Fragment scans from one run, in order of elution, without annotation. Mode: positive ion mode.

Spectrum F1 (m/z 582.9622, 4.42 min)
HIGH, > 50 %	263.1245
MID, 10–50 %	70.0301,110.0421,120.0543,127.0591,129.0753,136.0502,143.0584,155.0591,166.0637,169.1137,171.0535,183.1270,197.1088,217.1160,226.1374,264.1252,266.1427,326.1598,558.0113,581.2693
LOW, ≤ 10 %	86.0280,181.0729,209.0759,244.1116,351.1809,389.2131,526.2436

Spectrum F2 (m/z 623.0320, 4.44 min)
HIGH, > 50 %	540.0037,623.0314
MID, 10–50 %	331.9434,393.9639,413.9706,415.9657,455.9822,475.9896,477.9850,541.0057,558.0150
LOW, ≤ 10 %	125.9650,269.9225,287.9352,289.9303,290.9143,291.9255,311.9355,329.9475,333.9398,351.9513,353.9460,373.9556,395.9591,457.9772,478.9818,559.0192

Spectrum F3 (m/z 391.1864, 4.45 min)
HIGH, > 50 %	359.1580,374.1821,391.1862
MID, 10–50 %	211.0601,318.1161,335.1211,360.1615,375.1870
LOW, ≤ 10 %	110.0434,120.0519,129.0747,154.9918,165.0688,191.0305,195.0258,195.0633,196.0305,197.1085,210.0535,212.0624,227.0556,228.0595,303.0935,319.1211,336.1259,361.1611,376.1814,389.2110

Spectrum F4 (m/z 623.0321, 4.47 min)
HIGH, > 50 %	540.0034,623.0316
MID, 10–50 %	331.9425,351.9513,393.9626,413.9704,415.9655,455.9821,475.9888,477.9850,558.0148
LOW, ≤ 10 %	125.9646,269.9218,287.9338,289.9295,290.9142,291.9268,311.9358,329.9471,333.9393,349.9545,353.9457,373.9563,391.9669,395.9579,457.9781,478.9815,541.0071

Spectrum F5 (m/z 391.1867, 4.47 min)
HIGH, > 50 %	374.1828,391.1856
MID, 10–50 %	211.0607,318.1176,335.1205,359.1574,360.1594,375.1848
LOW, ≤ 10 %	84.0479,110.0418,126.9945,154.9938,165.0680,170.9899,176.0612,181.0455,195.0248,195.0656,209.0470,212.0614,227.0546,303.0963,319.1173,331.1312,336.1251,361.1566,376.1847,389.2138

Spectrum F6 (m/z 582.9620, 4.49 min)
HIGH, > 50 %	263.1232
MID, 10–50 %	70.0295,86.0643,110.0422,115.0583,120.0525,129.0756,136.0510,166.0637,169.1105,197.1087,226.0990,226.1385,264.1252,266.1451,283.0017,299.2455,326.1587,558.0113
LOW, ≤ 10 %	116.0425,155.0601,209.0720,227.0859,227.1447,278.1560,372.1771,395.1978,581.2667

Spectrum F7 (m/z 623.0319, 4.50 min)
HIGH, > 50 %	540.0034,623.0312
MID, 10–50 %	331.9437,393.9627,413.9699,415.9651,455.9818,475.9889,477.9850,558.0145
LOW, ≤ 10 %	125.9640,269.9228,274.9179,287.9336,289.9296,290.9146,291.9257,311.9362,329.9467,333.9376,349.9554,351.9505,353.9461,373.9555,391.9670,395.9590,457.9778,541.0060

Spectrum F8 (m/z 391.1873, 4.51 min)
HIGH, > 50 %	374.1826
MID, 10–50 %	70.0277,110.0415,115.0571,129.0762,148.9874,152.9780,195.0245,197.1111,211.0603,335.1195,359.1567,375.1912,389.2082
LOW, ≤ 10 %	84.0516,120.0539,150.9815,151.0237

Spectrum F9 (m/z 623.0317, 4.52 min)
HIGH, > 50 %	540.0035,623.0312
MID, 10–50 %	331.9434,393.9623,413.9704,415.9658,455.9824,475.9887,477.9849,558.0153
LOW, ≤ 10 %	125.9647,269.9228,274.9171,287.9352,289.9297,290.9149,291.9255,311.9362,329.9470,333.9383,351.9507,353.9476,373.9580,391.9671,395.9594,457.9787,541.0062,559.0167

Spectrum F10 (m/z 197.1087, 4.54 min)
HIGH, > 50 %	70.0307,154.0487
MID, 10–50 %	72.0462,98.0288,98.9438,124.0844,141.1138,153.0423,169.1101,197.1081
LOW, ≤ 10 %	95.0186,100.0452,109.0404,116.9556,121.0016,132.9326,136.9922,146.0483,195.0926

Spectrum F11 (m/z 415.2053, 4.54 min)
HIGH, > 50 %	119.0578
MID, 10–50 %	120.0608,135.0546
LOW, ≤ 10 %	91.0223,103.0224,105.0385,107.0562,108.0619,117.0421,129.0262,129.0749,133.0388,136.0560

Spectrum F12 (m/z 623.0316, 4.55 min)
HIGH, > 50 %	540.0037,623.0322
MID, 10–50 %	331.9427,393.9628,413.9706,415.9667,455.9823,475.9890,477.9845,558.0145
LOW, ≤ 10 %	269.9228,287.9346,289.9303,290.9130,291.9259,329.9469,349.9535,351.9498,353.9467,373.9554,395.9598,457.9784,478.9842,541.0063

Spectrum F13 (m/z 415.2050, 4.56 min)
HIGH, > 50 %	119.0576
MID, 10–50 %	107.0555,120.0611,135.0536
LOW, ≤ 10 %	70.0306,91.0220,103.0248,104.0325,108.0582,110.0432,111.0139,117.0415,129.0746,130.9752,133.0388,136.0552,148.9875

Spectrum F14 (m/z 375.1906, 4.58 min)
HIGH, > 50 %	343.1629,358.1870,375.1902
MID, 10–50 %	179.0311,211.0601,319.1249,344.1660,359.1903
LOW, ≤ 10 %	126.9937,138.9960,149.0718,150.9965,153.0130,154.9924,162.0804,180.0342,194.0561,195.0637,212.0642,287.0966,302.1212,303.1244,315.1298,320.1280,345.1638,360.1880,361.1878

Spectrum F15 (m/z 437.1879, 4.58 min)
HIGH, > 50 %	397.1730
MID, 10–50 %	398.1762,415.1845,437.1870
LOW, ≤ 10 %	70.0297,84.0490,110.0437,119.0583,129.0755,148.9863,195.0605,203.1596,211.0588,229.1380,303.1108,343.1662,358.1844,359.1909,375.1918,376.1928,377.1829,399.1729,412.1738,412.6819,416.1869,417.1838,421.1820,421.6808

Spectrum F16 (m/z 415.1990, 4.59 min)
HIGH, > 50 %	119.0579
MID, 10–50 %	110.0425,120.0587,129.0753,375.1946
LOW, ≤ 10 %	70.0287,84.0470,86.0632,103.0240,107.0559,127.0590,130.0367,130.9722,133.0408,135.0550,136.0518,148.9914,166.9997,169.0492,183.1281,197.1094,222.1160,223.0343,358.1898,359.1790,395.2053,413.2057,413.2822

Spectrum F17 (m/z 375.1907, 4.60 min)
HIGH, > 50 %	343.1628,358.1870,375.1904
MID, 10–50 %	179.0312,211.0600,319.1251,344.1664,359.1904
LOW, ≤ 10 %	126.9938,138.9957,149.0720,150.9969,153.0123,154.9922,162.0805,180.0347,194.0559,195.0635,212.0643,263.0587,287.0972,302.1212,303.1247,315.1299,320.1281,345.1626,360.1865

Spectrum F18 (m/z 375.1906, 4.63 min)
HIGH, > 50 %	343.1628,358.1865,375.1898
MID, 10–50 %	179.0313,211.0598,319.1243,344.1658,359.1901
LOW, ≤ 10 %	126.9939,138.9952,149.0705,150.9971,153.0123,154.9921,162.0820,180.0344,194.0552,195.0636,197.0429,212.0645,287.0974,302.1209,303.1242,315.1302,320.1289,345.1620,360.1868

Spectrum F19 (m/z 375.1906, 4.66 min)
HIGH, > 50 %	343.1633,358.1873,375.1895
MID, 10–50 %	130.9741,179.0297,211.0599,319.1237,344.1647,359.1889
LOW, ≤ 10 %	84.0486,110.0405,112.9633,120.0524,127.0607,129.0749,136.0475,148.9873,154.9912,166.9993,194.0585,195.0650,212.0616,223.0305,287.1019,302.1211,320.1304,345.1683,360.1807

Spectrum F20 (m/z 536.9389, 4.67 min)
HIGH, > 50 %	255.2171,263.1243
MID, 10–50 %	70.0305,84.0480,120.0527,129.0747,136.0494,169.1112,197.1096,217.1123,226.1376,245.1131,256.2182,264.1244,389.1724,461.1843
LOW, ≤ 10 %	86.0647,102.0252,115.0592,116.0417,155.0553,166.0616,171.0569,326.1575,389.2122,503.2468,535.2524,535.3242

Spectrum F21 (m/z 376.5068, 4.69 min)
HIGH, > 50 %	358.1873
MID, 10–50 %	112.9623,129.0753,130.9755,148.9874,167.0011,211.0637,211.1214,223.0333,319.1239,343.1595,359.1901
LOW, ≤ 10 %	98.9428,120.0538,167.0434,212.0663,277.1272,318.2257

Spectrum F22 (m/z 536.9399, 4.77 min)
HIGH, > 50 %	263.1243,461.1836
MID, 10–50 %	70.0293,84.0465,120.0540,129.0758,136.0475,169.1107,226.1374,389.1765,443.1706,462.1880,479.1959
LOW, ≤ 10 %	101.0777,110.0416,115.0601,116.0427,127.0598,166.0624,197.1080,240.1178,245.1103,264.1263,326.1633,371.1668,389.2036,463.1830,511.2594

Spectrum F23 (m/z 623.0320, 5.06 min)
HIGH, > 50 %	540.0033,623.0319
MID, 10–50 %	331.9437,393.9635,413.9700,415.9655,455.9820,475.9901,477.9843,558.0146
LOW, ≤ 10 %	125.9645,269.9226,287.9338,289.9291,290.9150,291.9250,311.9362,329.9476,333.9378,349.9558,351.9496,352.9347,353.9459,373.9557,391.9686,395.9596,457.9772,541.0058

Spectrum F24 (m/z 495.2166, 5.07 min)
HIGH, > 50 %	105.0034,495.2155
MID, 10–50 %	211.0594,439.1500
LOW, ≤ 10 %	70.0318,106.0073,110.0420,129.0754,130.9762,137.0529,148.9880,154.9913,195.0645,197.1116,217.1159,345.1851,373.1764,374.1733,422.1437,440.1531,441.1482,475.2002,478.2161,479.2188,493.3369

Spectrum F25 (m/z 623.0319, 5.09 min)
HIGH, > 50 %	540.0038,623.0313
MID, 10–50 %	331.9438,393.9631,413.9711,415.9651,455.9826,475.9896,477.9852,558.0146
LOW, ≤ 10 %	269.9247,274.9182,287.9341,289.9305,290.9137,291.9268,311.9354,329.9482,333.9388,351.9517,353.9442,373.9561,391.9683,395.9606,457.9766,478.9852,541.0065,559.0165

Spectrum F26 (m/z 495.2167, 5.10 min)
HIGH, > 50 %	105.0035,495.2173
MID, 10–50 %	211.0595,439.1534
LOW, ≤ 10 %	86.0622,106.0071,116.0420,120.0506,130.9758,154.9952,168.9968,171.0553,195.0622,196.0719,307.1005,318.1219,331.1576,365.1386,373.1779,374.1760,375.1843,383.0855,419.1675,440.1550,475.1985,478.2215,479.2193,493.2826

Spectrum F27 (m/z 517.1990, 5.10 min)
HIGH, > 50 %	517.1965
MID, 10–50 %	129.0768,333.0699
LOW, ≤ 10 %	86.0625,110.0427,120.0531,148.9863,155.0577,169.1077,171.0546,197.1073,312.1955,475.1953,515.3457

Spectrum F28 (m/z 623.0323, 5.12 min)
HIGH, > 50 %	540.0038,623.0324
MID, 10–50 %	331.9440,393.9632,413.9695,415.9663,455.9818,475.9887,477.9857,541.0070,558.0152
LOW, ≤ 10 %	125.9643,269.9216,287.9339,289.9308,290.9146,291.9260,311.9345,329.9465,333.9402,351.9509,352.9341,353.9462,373.9556,391.9660,395.9591,457.9785,478.9841

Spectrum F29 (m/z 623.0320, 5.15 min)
HIGH, > 50 %	540.0037,623.0311
MID, 10–50 %	289.9308,331.9434,393.9634,413.9706,415.9653,455.9826,475.9897,477.9850,541.0065,558.0150
LOW, ≤ 10 %	125.9649,245.9209,269.9236,274.9177,287.9356,290.9138,291.9268,311.9348,329.9468,333.9384,349.9552,351.9509,353.9469,373.9580,457.9793,478.9834

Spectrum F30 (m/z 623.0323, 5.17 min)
HIGH, > 50 %	540.0035,623.0310
MID, 10–50 %	331.9438,393.9629,413.9702,415.9649,455.9815,475.9888,477.9844,558.0146
LOW, ≤ 10 %	125.9650,267.9266,269.9229,287.9343,289.9310,290.9147,291.9268,311.9347,329.9472,333.9385,351.9504,353.9466,373.9558,395.9605,457.9772,478.9843,541.0062,559.0211

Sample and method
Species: Propionibacterium sp.
Instrument: impact HD
Medium: TSB
Extract: SPE HLB, 100% MeOH elution
Setting: human skin isolate
Material: culture extract of skin isolate
Study: Human Skin Microbiome Isolates
